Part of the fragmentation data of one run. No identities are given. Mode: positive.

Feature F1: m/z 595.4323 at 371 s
**strong, over 30%** 221.078 / 309.112 / 310.112 / 351.119 / 369.133 / 370.135
**medium, 10 to 30%** 107.047 / 233.084 / 240.054 / 247.064 / 253.104 / 307.224 / 310.210 / 352.125 / 355.186 / 361.233 / 363.250 / 381.167 / 443.247 / 491.243 / 566.227 / 593.305

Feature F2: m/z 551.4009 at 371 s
**strong, over 30%** 158.925 / 165.127 / 166.118 / 230.109 / 235.136 / 251.132 / 269.140 / 279.910 / 280.146 / 313.166 / 335.135 / 337.218 / 338.249 / 341.207 / 347.886 / 356.278 / 372.190 / 427.221 / 465.246 / 492.210 / 548.364 / 549.339

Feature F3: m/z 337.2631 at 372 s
**strong, over 30%** 149.093 / 194.126 / 235.131 / 257.150 / 269.143
**medium, 10 to 30%** 151.070 / 209.117 / 223.134 / 236.129 / 251.132 / 257.105 / 258.150 / 263.202 / 279.231 / 287.151 / 316.180 / 317.184 / 319.224 / 320.242 / 335.149 / 335.179 / 335.223

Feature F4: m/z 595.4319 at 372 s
**strong, over 30%** 309.112 / 361.241 / 369.134
**medium, 10 to 30%** 165.127 / 176.009 / 184.104 / 221.075 / 234.089 / 267.120 / 274.131 / 288.146 / 292.107 / 351.120 / 355.189 / 363.258 / 380.015 / 415.211 / 437.187 / 470.109 / 553.269 / 573.046 / 593.330

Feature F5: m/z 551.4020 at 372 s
**strong, over 30%** 127.036 / 148.116 / 187.053 / 189.045 / 199.098 / 219.142 / 223.157 / 251.130 / 271.059 / 273.101 / 275.143 / 321.115 / 341.157 / 367.170 / 394.293 / 425.223 / 444.832 / 447.737 / 457.337 / 478.242 / 491.301 / 533.196

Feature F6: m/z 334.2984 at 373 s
**strong, over 30%** 235.131 / 332.255
**medium, 10 to 30%** 103.052 / 121.064 / 123.069 / 163.114 / 191.116 / 193.116 / 197.193 / 206.125 / 207.094 / 211.169 / 239.087 / 251.129 / 257.146 / 272.178 / 286.173 / 289.932 / 319.229 / 324.128 / 329.076 / 332.323

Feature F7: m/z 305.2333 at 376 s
**strong, over 30%** 110.951 / 111.114 / 115.052 / 120.043 / 121.097 / 123.117 / 125.106 / 135.117 / 139.106 / 147.117 / 172.095 / 173.089 / 186.947 / 195.117 / 195.178 / 234.077 / 247.100 / 259.170 / 261.221 / 263.197 / 303.195 / 303.229

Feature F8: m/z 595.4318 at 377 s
**strong, over 30%** 180.034 / 220.936 / 256.206 / 257.156 / 259.113 / 301.113 / 309.111 / 334.270 / 337.237 / 365.221 / 369.133 / 370.136 / 411.199 / 424.237 / 445.261 / 458.193 / 471.733 / 537.257 / 538.316 / 557.347 / 569.269 / 569.326

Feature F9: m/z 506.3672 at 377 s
**strong, over 30%** 146.021 / 171.063 / 173.007 / 189.039 / 225.114 / 233.092 / 238.115 / 251.126 / 262.096 / 269.136 / 277.210 / 293.132 / 322.216 / 381.199 / 395.317 / 401.301 / 421.216 / 427.145 / 463.310 / 482.341 / 488.314 / 503.312

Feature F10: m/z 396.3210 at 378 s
**strong, over 30%** 89.993 / 121.091 / 122.098 / 137.027 / 151.036 / 195.025 / 230.088 / 245.143 / 271.156 / 296.209 / 301.137 / 319.107 / 319.220 / 320.224 / 338.249 / 357.140 / 361.240 / 362.238 / 368.204 / 394.202 / 394.239 / 394.269

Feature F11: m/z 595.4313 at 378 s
**strong, over 30%** 124.985 / 129.091 / 167.029 / 187.113 / 247.103 / 303.133 / 331.169 / 335.174 / 350.202 / 351.123 / 352.130 / 352.432 / 359.120 / 369.130 / 370.136 / 392.107 / 394.996 / 407.201 / 436.262 / 463.159 / 538.387 / 593.365

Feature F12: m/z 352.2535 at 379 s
**strong, over 30%** 195.003 / 195.070 / 202.041 / 227.104 / 234.187 / 240.091 / 251.135 / 258.149 / 267.168 / 288.162 / 291.139 / 305.149 / 307.248 / 313.851 / 316.281 / 321.225 / 332.221 / 333.149 / 335.188 / 337.185 / 339.183 / 349.313

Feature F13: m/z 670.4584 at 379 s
**strong, over 30%** 172.095 / 318.171 / 334.268 / 353.229 / 353.270 / 355.157 / 359.212 / 396.278 / 532.294 / 610.235
**medium, 10 to 30%** 144.104 / 147.028 / 229.123 / 262.134 / 339.253 / 345.238 / 363.007 / 375.182 / 396.481 / 418.892 / 508.831 / 667.282

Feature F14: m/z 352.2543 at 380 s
**strong, over 30%** 95.092 / 111.081 / 134.069 / 137.098 / 179.804 / 180.087 / 201.046 / 205.015 / 211.036 / 226.891 / 227.134 / 231.891 / 252.035 / 257.099 / 268.119 / 295.166 / 295.197 / 307.175 / 308.222 / 313.163 / 313.344 / 323.659

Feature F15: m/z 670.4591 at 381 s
**strong, over 30%** 262.134 / 318.164 / 334.274 / 357.197 / 396.286 / 532.300 / 563.272 / 668.339
**medium, 10 to 30%** 205.081 / 240.144 / 258.188 / 263.134 / 290.084 / 302.153 / 343.219 / 353.261 / 364.214 / 377.229 / 385.196 / 450.052 / 453.291 / 461.209

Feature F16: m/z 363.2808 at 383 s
**strong, over 30%** 234.145 / 361.236
**medium, 10 to 30%** 235.151 / 304.263 / 346.273
**weak, up to 10%** 99.084 / 102.081 / 123.044 / 137.060 / 176.078 / 215.075 / 222.144 / 226.954 / 233.117 / 248.164 / 263.180 / 285.046 / 287.152 / 303.200 / 309.982 / 333.396 / 361.757

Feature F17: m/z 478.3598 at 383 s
**strong, over 30%** 119.082 / 123.082 / 143.100 / 174.153 / 189.184 / 229.060 / 235.208 / 271.151 / 289.078 / 317.184 / 388.157 / 402.226 / 415.353 / 434.257 / 435.255 / 436.150 / 447.076 / 450.304 / 459.096 / 475.269 / 475.322 / 476.320

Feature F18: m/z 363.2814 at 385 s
**strong, over 30%** 234.145 / 361.233
**medium, 10 to 30%** 235.149 / 346.268
**weak, up to 10%** 126.093 / 129.067 / 145.102 / 149.135 / 197.045 / 222.143 / 237.045 / 242.209 / 258.188 / 263.158 / 294.247 / 305.239 / 325.196 / 342.091 / 342.680 / 343.221 / 344.291 / 347.276

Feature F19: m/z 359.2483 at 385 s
**strong, over 30%** 91.054 / 139.111 / 158.081 / 175.109 / 178.055 / 193.047 / 203.099 / 226.954 / 229.082 / 235.091 / 275.057 / 287.170 / 294.148 / 300.147 / 318.180 / 321.172 / 322.178 / 335.084 / 341.208 / 343.185 / 357.102 / 357.290

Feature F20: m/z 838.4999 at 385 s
**strong, over 30%** 425.135 / 426.139
**medium, 10 to 30%** 441.109
**weak, up to 10%** 217.897 / 226.948 / 239.025 / 257.149 / 270.202 / 299.082 / 307.147 / 311.177 / 350.212 / 379.123 / 421.188 / 425.967 / 438.293 / 442.115 / 443.323 / 449.195 / 529.065 / 554.943 / 797.280

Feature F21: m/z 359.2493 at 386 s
**strong, over 30%** 147.110 / 153.110 / 175.152 / 181.208 / 216.780 / 229.083 / 235.126 / 238.214 / 240.067 / 240.208 / 262.087 / 275.201 / 288.152 / 297.190 / 304.269 / 306.151 / 317.159 / 318.081 / 324.171 / 341.210 / 357.153 / 357.194

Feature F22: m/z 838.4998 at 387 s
**strong, over 30%** 425.135 / 426.138
**medium, 10 to 30%** 441.108 / 442.116
**weak, up to 10%** 158.106 / 171.110 / 273.183 / 278.218 / 320.200 / 334.280 / 352.235 / 388.189 / 424.417 / 425.199 / 427.157 / 435.259 / 436.277 / 439.239 / 469.165 / 471.115 / 774.240 / 801.398

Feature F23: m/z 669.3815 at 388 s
**strong, over 30%** 595.292 / 596.299 / 597.295
**medium, 10 to 30%** 155.971 / 177.093 / 249.119 / 264.127 / 334.269 / 337.006 / 371.173 / 393.117 / 426.132 / 443.244 / 464.241 / 484.218 / 494.234 / 577.303 / 601.240 / 610.747 / 616.835 / 648.802 / 653.361

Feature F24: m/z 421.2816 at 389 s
**strong, over 30%** 403.154 / 419.179 / 419.277
**medium, 10 to 30%** 109.101 / 121.099 / 125.019 / 133.103 / 146.069 / 154.912 / 235.205 / 237.125 / 257.079 / 259.135 / 274.114 / 293.036 / 293.077 / 295.046 / 307.220 / 313.128 / 387.248 / 404.154 / 418.269

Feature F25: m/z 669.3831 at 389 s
**strong, over 30%** 164.923 / 221.116 / 244.119 / 245.133 / 282.753 / 286.341 / 291.132 / 302.136 / 325.164 / 330.210 / 335.267 / 358.156 / 425.143 / 449.186 / 464.311 / 535.259 / 539.232 / 563.259 / 591.257 / 595.297 / 597.300 / 609.274

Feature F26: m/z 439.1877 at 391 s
**strong, over 30%** 109.097 / 148.072 / 158.000 / 166.013 / 195.081 / 196.016 / 203.114 / 257.153 / 269.185 / 308.292 / 310.173 / 312.073 / 337.207 / 350.201 / 361.946 / 373.130 / 378.864 / 391.248 / 393.147 / 412.196 / 436.291 / 437.227

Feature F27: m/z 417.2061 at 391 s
**strong, over 30%** 107.963 / 169.065 / 205.097 / 208.028 / 248.092 / 269.107 / 277.177 / 279.135 / 304.072 / 324.117 / 325.117 / 329.083 / 331.062 / 333.074 / 333.134 / 345.204 / 352.222 / 361.104 / 362.117 / 386.203 / 414.263 / 415.265

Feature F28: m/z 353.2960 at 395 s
**strong, over 30%** 107.084 / 137.902 / 147.084 / 175.063 / 203.073 / 219.089 / 223.166 / 223.187 / 249.112 / 251.202 / 253.858 / 254.296 / 283.156 / 287.113 / 297.142 / 305.212 / 313.193 / 319.161 / 323.018 / 343.233 / 344.713 / 345.197

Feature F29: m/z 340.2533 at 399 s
**strong, over 30%** 91.067 / 107.087 / 111.079 / 137.095 / 138.937 / 149.128 / 166.157 / 171.105 / 185.113 / 194.065 / 194.124 / 196.141 / 201.046 / 203.076 / 251.135 / 257.152 / 269.145 / 270.151 / 275.124 / 277.217 / 333.051 / 338.228

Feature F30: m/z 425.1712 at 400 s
**strong, over 30%** 115.094 / 288.915 / 359.220 / 378.233 / 385.183 / 394.135 / 422.302 / 423.431
**medium, 10 to 30%** 266.090 / 292.196 / 311.120 / 326.127 / 338.656 / 340.236 / 349.299 / 358.906 / 362.167 / 362.871 / 365.288 / 368.247 / 380.147 / 389.213

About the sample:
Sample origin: Cyanobacteria
Acquired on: maXis
Preparation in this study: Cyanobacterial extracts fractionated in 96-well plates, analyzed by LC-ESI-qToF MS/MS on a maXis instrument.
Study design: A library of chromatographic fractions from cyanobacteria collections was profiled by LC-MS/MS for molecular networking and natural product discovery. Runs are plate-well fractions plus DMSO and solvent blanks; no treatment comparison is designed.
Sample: method: LC-ESI-qToF MS/MS, maXis
Dataset: Cyanobacteria
MassIVE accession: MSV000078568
